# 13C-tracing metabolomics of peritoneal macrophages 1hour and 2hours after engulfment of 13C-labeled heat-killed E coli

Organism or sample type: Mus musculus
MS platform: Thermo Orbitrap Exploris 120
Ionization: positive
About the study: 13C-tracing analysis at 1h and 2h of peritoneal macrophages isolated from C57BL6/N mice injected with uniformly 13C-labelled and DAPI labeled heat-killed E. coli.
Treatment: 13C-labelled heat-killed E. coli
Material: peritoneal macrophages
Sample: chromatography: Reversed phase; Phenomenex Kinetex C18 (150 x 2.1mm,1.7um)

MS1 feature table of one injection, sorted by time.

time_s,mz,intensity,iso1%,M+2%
133,702.544,8.6e4,-,-
133,775.545,7.1e4,-,-
133,750.624,6.5e4,-,-
133,609.420,5.3e4,-,-
133,617.933,1.1e6,67,-
133,530.288,5.8e5,28,-
133,440.410,2.2e5,30,-
133,110.522,1.9e5,-,-
133,201.185,1.6e5,-,-
133,771.610,1.5e5,-,-
133,795.575,1.1e5,62,-
133,552.270,1.1e5,-,-
133,298.274,8.3e4,-,-
133,182.009,8.3e4,-,-
133,823.641,6.2e4,-,-
133,616.459,7.0e5,-,-
133,280.263,5.5e5,26,-
133,320.256,2.9e5,19,-
133,281.295,2.1e5,-,-
133,620.411,2.0e5,58,-
133,616.960,1.9e5,-,-
133,675.419,1.3e5,-,-
133,745.560,1.0e5,-,-
133,445.120,6.4e4,-,-
133,269.211,5.7e4,-,-
134,796.585,4.1e5,59,-
134,838.633,1.5e5,-,-
134,607.444,1.2e5,-,-
134,701.531,8.3e4,-,-
134,495.328,6.0e4,-,-
134,762.592,6.8e5,-,-
134,725.557,6.1e5,-,-
134,520.340,4.8e5,33,-
134,407.346,2.4e5,64,-
134,686.439,2.2e5,27,-
134,653.406,2.0e5,86,-
134,771.576,1.3e5,49,-
134,540.426,1.3e5,-,-
134,416.373,1.2e5,-,-
134,655.884,1.0e5,-,-
134,117.066,8.0e4,-,-
134,702.214,7.4e4,-,-
134,742.538,7.2e4,-,-
134,399.764,6.8e4,-,-
134,156.113,5.8e4,-,-
134,795.610,6.5e5,-,-
134,811.605,4.1e5,-,-
134,830.570,3.3e5,54,-
134,113.107,3.0e5,-,-
134,631.393,2.7e5,64,-
134,140.118,2.6e5,-,-
134,781.557,1.6e5,-,-
134,115.087,1.6e5,-,-
134,72.081,1.4e5,-,-
134,175.098,1.3e5,-,-
134,129.122,8.9e4,-,-
134,152.082,8.9e4,-,-
134,160.074,8.8e4,-,-
134,748.621,8.6e4,-,-
134,164.118,8.2e4,-,-
134,415.261,8.2e4,-,-
134,181.108,7.9e4,-,-
134,171.160,7.4e4,-,-
134,233.151,6.7e4,-,-
134,165.077,6.7e4,-,-
134,127.123,6.2e4,-,-
134,144.113,6.2e4,-,-
134,139.123,5.7e4,-,-
134,754.062,5.4e4,-,-
134,587.367,4.4e5,84,-
134,609.380,3.6e5,80,-
134,399.358,2.7e5,-,-
134,700.572,2.6e5,54,-
134,722.555,2.4e5,-,-
134,766.574,2.0e5,48,-
134,836.617,1.9e5,-,-
134,597.425,1.5e5,-,-
134,633.870,1.3e5,-,-
134,744.556,1.3e5,-,-
134,737.579,1.1e5,-,-
134,130.134,1.0e5,-,-
134,718.539,9.5e4,-,-
134,607.960,9.0e4,-,-
134,128.082,8.7e4,-,-
134,199.169,6.8e4,-,-
134,471.340,6.6e4,-,-
134,86.060,5.9e4,-,-
135,155.129,4.1e5,-,-
135,589.844,2.4e5,-,-
135,65.938,2.0e5,-,-
135,180.124,1.9e5,-,-
135,611.857,1.7e5,69,-
135,238.217,1.6e5,-,-
135,728.559,1.2e5,-,-
135,296.258,1.2e5,-,-
135,65.994,1.2e5,-,-
135,169.108,9.4e4,-,-
135,112.520,8.8e4,-,-
135,776.559,8.1e4,-,-
135,183.124,7.6e4,-,-
135,798.627,5.8e4,-,-
135,249.182,5.4e4,-,-
135,565.353,4.9e5,71,-
135,584.929,1.9e5,63,-
135,783.069,1.1e5,-,-
135,66.214,8.8e4,-,-
135,318.240,8.7e4,-,-
135,195.993,6.5e4,-,-
135,543.340,4.8e5,64,-
135,598.398,2.8e5,65,-
135,567.831,2.7e5,57,-
135,545.818,2.6e5,62,-
135,110.522,1.9e5,-,-
135,723.558,9.7e4,-,-
135,484.379,7.7e4,-,-
136,521.327,4.3e5,60,-
136,407.183,2.7e5,29,-
136,832.584,2.7e5,-,-
136,523.805,2.7e5,61,-
136,368.425,1.4e5,-,-
136,778.575,1.2e5,-,-
136,839.636,1.1e5,-,-
136,272.222,1.1e5,-,-
136,837.620,9.6e4,-,-
136,251.128,3.1e5,-,-
136,499.314,2.3e5,55,-
136,395.363,2.2e5,-,-
136,501.792,1.9e5,83,-
136,208.156,1.3e5,-,-
136,607.458,1.2e5,-,-
136,430.259,1.1e5,-,-
136,620.380,8.6e4,-,-
136,385.201,7.3e4,-,-
136,311.164,7.0e4,-,-
136,851.558,6.8e4,-,-
136,74.060,2.5e5,-,-
136,197.154,1.1e5,-,-
136,319.224,8.3e4,-,-
136,417.345,7.6e4,-,-
136,156.150,6.9e4,-,-
136,182.140,6.5e4,-,-
136,88.076,1.8e5,-,-
136,414.227,1.1e5,-,-
136,462.298,1.0e5,-,-
136,479.778,9.7e4,-,-
136,936.568,8.1e4,-,-
136,127.106,7.9e4,-,-
136,573.435,6.8e4,-,-
137,562.916,2.1e5,65,-
137,585.445,1.5e5,-,-
137,892.544,1.1e5,-,-
137,419.183,8.7e4,-,-
137,442.259,7.9e4,-,-
137,581.894,7.8e4,-,-
137,576.385,3.0e5,67,-
137,299.219,1.5e5,-,-
137,338.290,1.4e5,-,-
137,343.246,1.3e5,-,-
137,848.516,1.1e5,-,-
137,852.552,1.0e5,-,-
137,382.316,8.3e4,-,-
137,98.014,7.8e4,-,-
137,321.264,6.8e4,-,-
137,798.541,6.2e4,-,-
137,169.145,2.9e5,-,-
137,243.136,2.2e5,-,-
137,70.065,2.0e5,-,-
137,112.520,1.1e5,-,-
137,289.154,1.1e5,-,-
137,119.082,1.0e5,-,-
137,200.201,1.0e5,-,-
137,210.171,9.3e4,-,-
137,277.237,7.7e4,-,-
137,87.055,6.5e4,-,-
137,139.123,5.5e4,-,-
137,127.123,5.4e4,-,-
137,154.117,5.3e4,-,-
137,267.172,3.5e5,-,-
137,294.264,6.5e4,-,-
138,114.128,1.1e5,-,-
138,241.177,9.5e4,-,-
138,219.195,8.8e4,-,-
138,585.947,8.5e4,-,-
138,760.464,8.0e4,-,-
138,804.490,7.9e4,-,-
138,450.356,7.9e4,-,-
138,707.542,7.8e4,-,-
138,757.555,5.5e5,-,-
138,708.512,4.7e5,-,-
138,235.169,4.1e5,-,-
138,746.510,2.6e5,-,-
138,572.934,2.3e5,-,-
138,625.335,1.5e5,44,-
138,542.322,1.4e5,-,-
138,249.185,1.0e5,-,-
138,716.438,7.1e4,-,-
138,565.393,7.0e4,-,-
138,80.504,6.8e4,-,-
138,730.539,6.6e4,-,-
138,718.575,6.1e4,-,-
